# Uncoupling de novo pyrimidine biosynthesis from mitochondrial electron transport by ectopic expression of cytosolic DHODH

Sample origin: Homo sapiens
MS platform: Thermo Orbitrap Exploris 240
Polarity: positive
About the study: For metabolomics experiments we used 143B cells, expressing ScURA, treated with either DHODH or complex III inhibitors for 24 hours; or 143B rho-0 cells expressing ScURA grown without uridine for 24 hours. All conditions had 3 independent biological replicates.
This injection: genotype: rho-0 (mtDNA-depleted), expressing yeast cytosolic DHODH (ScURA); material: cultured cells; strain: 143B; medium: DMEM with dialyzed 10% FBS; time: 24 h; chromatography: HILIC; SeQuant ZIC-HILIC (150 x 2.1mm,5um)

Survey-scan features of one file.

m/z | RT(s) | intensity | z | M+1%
322.143 | 446 | 1.2e5 | - | -
878.316 | 446 | 7.4e4 | - | -
251.124 | 446 | 9.6e5 | 1 | 11
688.115 | 446 | 5.8e5 | 1 | 24
146.081 | 446 | 2.2e5 | - | -
284.197 | 446 | 1.3e5 | - | -
311.124 | 446 | 1.0e5 | - | -
436.150 | 446 | 9.9e4 | - | -
89.060 | 446 | 8.8e4 | - | -
239.200 | 446 | 6.3e4 | - | -
84.044 | 447 | 1.1e6 | - | -
294.155 | 447 | 8.1e5 | 1 | 15
110.027 | 447 | 7.4e5 | - | -
587.176 | 447 | 2.0e5 | 1 | 28
260.160 | 447 | 1.9e5 | - | -
74.015 | 447 | 1.0e5 | - | -
297.242 | 447 | 9.2e4 | - | -
356.192 | 447 | 8.0e4 | - | -
405.209 | 448 | 1.1e6 | 1 | 19
101.071 | 448 | 9.6e5 | - | -
235.634 | 448 | 3.9e5 | - | -
275.135 | 448 | 3.3e5 | - | -
88.076 | 448 | 3.0e5 | - | -
217.129 | 448 | 2.9e5 | - | -
352.055 | 448 | 1.7e5 | - | -
361.161 | 448 | 1.6e5 | - | -
336.275 | 448 | 1.1e5 | - | -
332.069 | 448 | 9.5e4 | - | -
878.486 | 448 | 7.9e4 | - | -
190.131 | 448 | 7.3e4 | - | -
195.123 | 449 | 7.5e5 | - | -
191.040 | 449 | 5.5e5 | - | -
541.161 | 449 | 1.5e5 | - | -
373.197 | 449 | 1.0e5 | - | -
73.791 | 449 | 9.4e4 | - | -
530.219 | 449 | 8.7e4 | - | -
98.060 | 449 | 8.2e4 | - | -
97.991 | 449 | 6.5e4 | - | -
115.075 | 450 | 7.5e5 | - | -
498.124 | 450 | 2.3e5 | - | -
